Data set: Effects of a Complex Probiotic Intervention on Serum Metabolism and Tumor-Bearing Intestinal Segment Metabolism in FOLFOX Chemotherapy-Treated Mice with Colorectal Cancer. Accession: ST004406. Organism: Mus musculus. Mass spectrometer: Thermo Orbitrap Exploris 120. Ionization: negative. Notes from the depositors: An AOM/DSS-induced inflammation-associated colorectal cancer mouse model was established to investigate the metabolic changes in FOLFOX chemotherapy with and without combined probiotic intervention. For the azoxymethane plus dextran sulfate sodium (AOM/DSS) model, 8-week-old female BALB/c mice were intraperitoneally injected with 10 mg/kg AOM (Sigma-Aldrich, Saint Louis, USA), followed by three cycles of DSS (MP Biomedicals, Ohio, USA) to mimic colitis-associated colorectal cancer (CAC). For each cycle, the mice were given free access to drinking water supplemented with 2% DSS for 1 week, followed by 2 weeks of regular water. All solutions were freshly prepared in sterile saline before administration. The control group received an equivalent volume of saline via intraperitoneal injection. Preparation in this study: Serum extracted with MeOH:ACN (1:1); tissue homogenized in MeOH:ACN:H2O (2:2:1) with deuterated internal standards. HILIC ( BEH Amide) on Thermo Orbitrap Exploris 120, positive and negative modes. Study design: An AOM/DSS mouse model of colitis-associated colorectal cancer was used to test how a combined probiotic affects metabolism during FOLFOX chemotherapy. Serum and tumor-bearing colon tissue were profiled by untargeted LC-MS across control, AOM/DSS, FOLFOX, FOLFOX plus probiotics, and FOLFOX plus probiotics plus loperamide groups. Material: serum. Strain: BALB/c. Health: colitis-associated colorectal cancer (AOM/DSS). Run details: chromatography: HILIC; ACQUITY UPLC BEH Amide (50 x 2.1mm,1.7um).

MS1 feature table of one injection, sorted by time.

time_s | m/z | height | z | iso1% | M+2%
29 | 455.315 | 1.3e6 | - | - | -
29 | 180.826 | 1.3e6 | - | - | -
29 | 888.507 | 8.9e5 | 1 | 41 | 106
29 | 697.522 | 8.7e5 | - | - | -
29 | 180.841 | 8.7e5 | - | - | -
29 | 840.493 | 8.7e5 | 1 | 40 | -
29 | 142.917 | 7.9e5 | - | - | -
29 | 862.479 | 7.7e5 | 1 | 46 | -
29 | 860.478 | 6.4e5 | 1 | 48 | -
29 | 140.919 | 6.4e5 | - | - | -
29 | 200.796 | 5.4e5 | - | - | -
29 | 243.964 | 4.7e5 | - | - | -
29 | 240.006 | 4.4e5 | - | - | -
29 | 165.894 | 3.7e5 | - | - | -
29 | 884.479 | 3.6e5 | - | - | -
29 | 419.315 | 3.2e5 | - | - | -
29 | 789.508 | 2.0e5 | - | - | -
30 | 761.580 | 1.7e6 | 1 | 46 | -
30 | 273.974 | 1.4e6 | - | - | -
30 | 311.221 | 1.2e6 | - | - | -
30 | 443.142 | 6.5e5 | - | - | -
30 | 172.957 | 5.9e5 | - | - | -
30 | 363.216 | 4.5e5 | - | - | -
30 | 900.629 | 4.4e5 | 1 | 65 | -
30 | 886.480 | 4.3e5 | 1 | 44 | -
30 | 229.180 | 3.0e5 | - | - | -
30 | 222.764 | 2.8e5 | - | - | -
30 | 271.976 | 1.4e6 | - | - | -
30 | 256.965 | 1.3e6 | - | - | -
30 | 871.688 | 1.3e6 | 1 | 66 | -
30 | 258.963 | 1.3e6 | - | - | -
30 | 473.362 | 9.0e5 | 1 | 28 | -
30 | 496.271 | 7.5e5 | 1 | 48 | -
30 | 869.671 | 6.9e5 | - | - | -
30 | 156.990 | 5.4e5 | - | - | -
30 | 125.035 | 4.1e5 | - | - | -
30 | 874.609 | 4.0e5 | - | - | -
30 | 759.564 | 2.6e5 | - | - | -
30 | 356.152 | 2.3e5 | - | - | -
31 | 217.002 | 9.6e5 | - | - | -
31 | 207.050 | 7.7e5 | - | - | -
31 | 119.016 | 4.9e5 | - | - | -
31 | 902.545 | 4.8e5 | 1 | 43 | -
31 | 227.164 | 4.6e5 | - | - | -
31 | 154.947 | 4.1e5 | - | - | -
31 | 926.606 | 3.2e5 | - | - | -
31 | 342.173 | 2.8e5 | - | - | -
31 | 156.045 | 2.0e5 | - | - | -
32 | 85.029 | 1.3e6 | - | - | -
32 | 333.206 | 9.5e5 | - | - | -
32 | 227.128 | 4.5e5 | - | - | -
32 | 255.046 | 4.3e5 | - | - | -
32 | 531.298 | 3.6e5 | - | - | -
32 | 169.849 | 2.7e5 | - | - | -
32 | 789.608 | 2.6e5 | - | - | -
32 | 146.965 | 2.1e5 | - | - | -
32 | 308.097 | 2.1e5 | - | - | -
32 | 187.133 | 1.7e6 | - | - | -
32 | 880.644 | 1.7e6 | - | - | -
32 | 912.572 | 1.4e6 | - | - | -
32 | 908.675 | 1.0e6 | - | - | -
32 | 164.034 | 8.7e5 | - | - | -
32 | 912.507 | 6.1e5 | - | - | -
32 | 295.154 | 4.6e5 | - | - | -
32 | 367.211 | 4.5e5 | - | - | -
32 | 914.506 | 4.1e5 | - | - | -
32 | 223.027 | 3.3e5 | - | - | -
32 | 127.076 | 2.4e5 | - | - | -
32 | 146.045 | 2.1e5 | - | - | -
33 | 895.577 | 1.5e6 | 1 | 57 | -
33 | 99.290 | 9.1e5 | - | - | -
33 | 147.029 | 8.7e5 | - | - | -
33 | 180.033 | 7.2e5 | - | - | -
33 | 209.081 | 5.0e5 | - | - | -
33 | 140.986 | 2.9e5 | - | - | -
33 | 233.153 | 2.4e5 | - | - | -
34 | 96.175 | 1.6e6 | - | - | -
34 | 832.616 | 1.3e6 | 1 | 50 | -
34 | 86.172 | 1.3e6 | - | - | -
34 | 96.288 | 1.0e6 | - | - | -
34 | 788.557 | 8.7e5 | 1 | 64 | -
34 | 293.086 | 7.0e5 | - | - | -
34 | 967.595 | 6.2e5 | - | - | -
34 | 201.112 | 5.8e5 | - | - | -
34 | 307.201 | 5.2e5 | - | - | -
34 | 563.428 | 4.6e5 | - | - | -
34 | 85.836 | 4.3e5 | - | - | -
34 | 254.175 | 3.7e5 | - | - | -
34 | 377.268 | 2.9e5 | - | - | -
34 | 89.286 | 2.9e5 | - | - | -
34 | 954.603 | 1.7e6 | 1 | 54 | -
34 | 952.587 | 1.5e6 | 1 | 55 | -
34 | 83.057 | 1.3e6 | - | - | -
34 | 764.556 | 1.2e6 | 1 | 63 | -
34 | 956.618 | 1.2e6 | - | - | -
34 | 523.252 | 1.2e6 | - | - | -
34 | 790.574 | 9.2e5 | - | - | -
34 | 83.505 | 8.6e5 | - | - | -
34 | 958.635 | 8.3e5 | - | - | -
34 | 834.633 | 7.9e5 | 1 | 67 | -
34 | 862.556 | 7.0e5 | - | - | -
34 | 579.496 | 6.4e5 | 1 | 52 | -
34 | 86.508 | 6.3e5 | - | - | -
34 | 943.597 | 6.1e5 | - | - | -
34 | 939.566 | 5.7e5 | - | - | -
34 | 89.399 | 5.6e5 | - | - | -
34 | 794.563 | 5.5e5 | - | - | -
34 | 537.413 | 5.5e5 | - | - | -
34 | 267.071 | 4.6e5 | - | - | -
34 | 365.195 | 4.4e5 | - | - | -
34 | 86.620 | 3.4e5 | - | - | -
34 | 545.258 | 3.2e5 | - | - | -
34 | 365.180 | 2.8e5 | - | - | -
34 | 941.581 | 2.3e5 | - | - | -
35 | 577.481 | 1.6e6 | 1 | 35 | -
35 | 86.284 | 1.6e6 | - | - | -
35 | 575.465 | 1.5e6 | 1 | 39 | -
35 | 926.568 | 1.2e6 | 1 | 48 | -
35 | 83.170 | 1.2e6 | - | - | -
35 | 80.391 | 8.7e5 | - | - | -
35 | 86.396 | 8.3e5 | - | - | -
35 | 93.733 | 8.3e5 | - | - | -
35 | 744.494 | 8.3e5 | - | - | -
35 | 86.732 | 6.3e5 | - | - | -
35 | 786.504 | 5.9e5 | 1 | 45 | -
35 | 83.281 | 5.2e5 | - | - | -
35 | 573.450 | 4.6e5 | - | - | -
35 | 969.614 | 4.2e5 | - | - | -
35 | 86.844 | 2.6e5 | - | - | -
36 | 720.494 | 1.7e6 | 1 | 46 | -
36 | 301.103 | 1.6e6 | - | - | -
36 | 734.509 | 1.0e6 | 1 | 37 | -
36 | 708.493 | 9.5e5 | 1 | 40 | -
36 | 788.517 | 9.5e5 | - | - | -
36 | 535.398 | 8.3e5 | - | - | -
36 | 83.618 | 7.6e5 | - | - | -
36 | 718.479 | 6.6e5 | - | - | -
36 | 694.479 | 6.2e5 | - | - | -
36 | 551.465 | 5.2e5 | - | - | -
36 | 529.329 | 4.9e5 | - | - | -
36 | 83.729 | 4.0e5 | - | - | -
36 | 262.144 | 3.5e5 | - | - | -
36 | 421.330 | 3.2e5 | - | - | -
36 | 336.147 | 3.0e5 | - | - | -
36 | 145.086 | 2.6e5 | - | - | -
36 | 97.040 | 2.1e5 | - | - | -
36 | 799.556 | 1.2e6 | - | - | -
36 | 91.066 | 9.9e5 | - | - | -
36 | 712.525 | 8.2e5 | - | - | -
36 | 828.575 | 6.9e5 | - | - | -
36 | 80.727 | 5.0e5 | - | - | -
36 | 710.508 | 3.3e5 | - | - | -
36 | 80.503 | 3.2e5 | - | - | -
36 | 307.102 | 3.2e5 | - | - | -
37 | 240.159 | 1.2e6 | - | - | -
37 | 397.330 | 5.3e5 | - | - | -
37 | 327.107 | 4.7e5 | - | - | -
37 | 465.356 | 3.9e5 | - | - | -
37 | 204.145 | 3.5e5 | - | - | -
37 | 533.383 | 2.7e5 | - | - | -
38 | 790.560 | 1.6e6 | - | - | -
38 | 151.039 | 1.1e6 | - | - | -
38 | 145.050 | 8.6e5 | - | - | -
38 | 343.102 | 6.6e5 | - | - | -
38 | 103.040 | 4.9e5 | - | - | -
38 | 768.546 | 1.5e6 | 1 | 24 | -
38 | 266.138 | 1.4e6 | - | - | -
38 | 252.159 | 1.4e6 | - | - | -
38 | 519.403 | 1.3e6 | 1 | 41 | -
38 | 142.060 | 1.2e6 | - | - | -
38 | 228.159 | 1.1e6 | - | - | -
38 | 783.604 | 9.9e5 | - | - | -
38 | 80.951 | 9.8e5 | - | - | -
38 | 73.029 | 9.5e5 | - | - | -
38 | 784.619 | 8.6e5 | - | - | -
38 | 904.587 | 8.5e5 | 1 | 49 | -
38 | 810.630 | 8.2e5 | - | - | -
38 | 684.493 | 8.1e5 | - | - | -
38 | 876.555 | 7.6e5 | - | - | -
38 | 920.584 | 7.4e5 | - | - | -
38 | 696.493 | 7.3e5 | - | - | -
38 | 795.547 | 7.1e5 | 1 | 50 | -
38 | 770.567 | 6.7e5 | - | - | -
38 | 166.050 | 6.2e5 | - | - | -
38 | 88.064 | 5.6e5 | - | - | -
38 | 672.496 | 5.2e5 | - | - | -
38 | 523.434 | 4.7e5 | - | - | -
38 | 77.612 | 4.2e5 | - | - | -
38 | 879.579 | 4.1e5 | - | - | -
38 | 224.128 | 3.7e5 | - | - | -
38 | 257.238 | 3.5e5 | - | - | -
38 | 116.071 | 2.4e5 | - | - | -
39 | 284.266 | 1.6e6 | - | - | -
39 | 287.221 | 1.4e6 | - | - | -
39 | 359.185 | 1.3e6 | - | - | -
39 | 283.190 | 1.2e6 | - | - | -
39 | 335.221 | 1.2e6 | - | - | -
39 | 457.330 | 1.1e6 | 1 | 30 | -
39 | 119.976 | 1.0e6 | - | - | -
39 | 309.278 | 1.0e6 | - | - | -
